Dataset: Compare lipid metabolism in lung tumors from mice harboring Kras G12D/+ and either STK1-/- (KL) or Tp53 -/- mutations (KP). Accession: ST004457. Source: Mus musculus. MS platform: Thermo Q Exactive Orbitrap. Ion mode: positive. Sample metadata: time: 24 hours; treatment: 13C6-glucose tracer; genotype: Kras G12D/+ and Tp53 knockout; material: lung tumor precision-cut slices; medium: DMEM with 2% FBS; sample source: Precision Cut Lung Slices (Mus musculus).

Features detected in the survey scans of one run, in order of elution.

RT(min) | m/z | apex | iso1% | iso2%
14.43 | 878.700 | 1.1e6 | 61 | -
14.43 | 849.696 | 1.1e6 | 52 | -
14.44 | 832.733 | 2.5e6 | 53 | -
14.45 | 601.518 | 1.3e6 | - | -
14.46 | 978.760 | 8.0e5 | - | -
14.46 | 808.702 | 6.9e5 | 77 | -
14.47 | 961.796 | 2.3e6 | 53 | -
14.48 | 958.786 | 2.2e6 | - | -
14.48 | 1025.827 | 7.6e5 | - | -
14.49 | 670.577 | 6.7e6 | - | -
14.49 | 696.626 | 3.7e6 | 47 | -
14.49 | 654.553 | 7.5e5 | - | -
14.49 | 828.752 | 6.6e5 | - | -
14.50 | 831.762 | 9.2e5 | - | -
14.50 | 854.698 | 6.6e5 | - | -
14.50 | 918.695 | 5.2e6 | 53 | 21
14.50 | 839.698 | 4.5e6 | 53 | -
14.50 | 646.611 | 1.3e6 | 52 | -
14.50 | 838.786 | 9.5e5 | - | -
14.50 | 826.747 | 6.9e5 | - | -
14.50 | 833.771 | 6.9e5 | - | -
14.51 | 821.729 | 7.1e6 | 35 | 43
14.51 | 919.848 | 2.9e6 | 66 | -
14.51 | 888.802 | 2.1e6 | - | -
14.51 | 628.642 | 1.7e6 | 38 | -
14.51 | 780.759 | 1.6e6 | 59 | -
14.51 | 653.549 | 1.5e6 | - | -
14.51 | 959.789 | 1.5e6 | - | -
14.51 | 827.749 | 1.1e6 | - | -
14.51 | 606.618 | 1.0e6 | 62 | -
14.51 | 957.809 | 9.6e5 | - | -
14.51 | 648.553 | 8.5e5 | - | -
14.52 | 829.756 | 1.1e6 | 63 | -
14.52 | 978.820 | 9.9e5 | - | -
14.53 | 643.597 | 6.6e6 | 40 | 12
14.53 | 982.879 | 2.7e6 | - | -
14.53 | 997.804 | 2.6e6 | 45 | -
14.53 | 623.561 | 9.3e5 | - | -
14.54 | 608.560 | 6.0e6 | 35 | -
14.54 | 690.603 | 3.9e6 | 50 | 12
14.54 | 645.543 | 1.7e6 | 47 | -
14.54 | 854.759 | 9.6e5 | 52 | -
14.54 | 907.815 | 8.0e5 | - | -
14.54 | 673.577 | 7.3e5 | - | -
14.54 | 947.747 | 6.8e5 | 91 | -
14.55 | 846.292 | 1.6e6 | 86 | 52
14.55 | 915.820 | 1.4e6 | - | -
14.55 | 977.757 | 1.2e6 | - | -
14.55 | 1008.895 | 8.1e5 | - | -
14.55 | 980.767 | 7.2e5 | - | -
14.55 | 1001.816 | 7.1e5 | - | -
14.56 | 983.883 | 1.9e6 | - | -
14.56 | 583.557 | 1.2e6 | 52 | -
14.56 | 874.631 | 9.6e5 | 56 | -
14.57 | 996.801 | 3.7e6 | - | -
14.58 | 771.684 | 5.2e6 | 33 | -
14.58 | 999.811 | 3.6e6 | - | -
14.58 | 603.533 | 2.7e6 | 42 | -
14.58 | 889.806 | 1.6e6 | 32 | -
14.58 | 944.710 | 1.6e6 | 59 | -
14.58 | 956.806 | 1.5e6 | - | -
14.58 | 690.636 | 8.5e5 | - | -
14.58 | 856.726 | 7.6e5 | 61 | -
14.58 | 613.555 | 7.5e5 | - | -
14.58 | 838.713 | 6.6e5 | - | -
14.59 | 632.634 | 4.0e6 | 53 | 21
14.59 | 851.697 | 1.3e6 | 69 | -
14.60 | 855.668 | 8.4e5 | - | -
14.60 | 716.619 | 6.9e5 | - | -
14.61 | 914.817 | 2.2e6 | - | -
14.61 | 1000.813 | 1.5e6 | - | -
14.61 | 959.825 | 1.2e6 | - | -
14.62 | 694.670 | 5.0e6 | - | -
14.62 | 672.626 | 3.5e6 | 51 | 11
14.62 | 654.603 | 1.6e6 | 47 | -
14.62 | 656.664 | 9.0e5 | 51 | -
14.62 | 878.664 | 7.1e5 | - | -
14.62 | 954.820 | 6.8e5 | - | -
14.62 | 531.462 | 6.8e5 | - | -
14.63 | 828.648 | 4.1e6 | 48 | 21
14.64 | 895.698 | 7.2e6 | - | -
14.64 | 658.610 | 1.7e6 | 46 | 40
14.64 | 1500.410 | 1.5e6 | - | -
14.64 | 855.731 | 1.3e6 | - | -
14.65 | 629.550 | 4.0e6 | 47 | -
14.65 | 695.674 | 3.0e6 | 25 | -
14.65 | 982.821 | 8.1e5 | - | -
14.65 | 651.532 | 7.8e5 | - | -
14.66 | 897.706 | 3.5e6 | - | -
14.67 | 666.603 | 3.1e6 | 44 | -
14.67 | 931.773 | 2.3e6 | 68 | -
14.67 | 1499.411 | 1.3e6 | - | -
14.67 | 677.547 | 1.1e6 | 51 | -
14.68 | 631.566 | 4.0e6 | - | -
14.68 | 958.823 | 1.8e6 | - | -
14.68 | 922.721 | 1.4e6 | - | -
14.68 | 1501.409 | 1.3e6 | 63 | -
14.68 | 943.816 | 6.6e5 | - | -
14.69 | 906.751 | 4.3e6 | 51 | -
14.69 | 952.814 | 3.6e6 | 66 | -
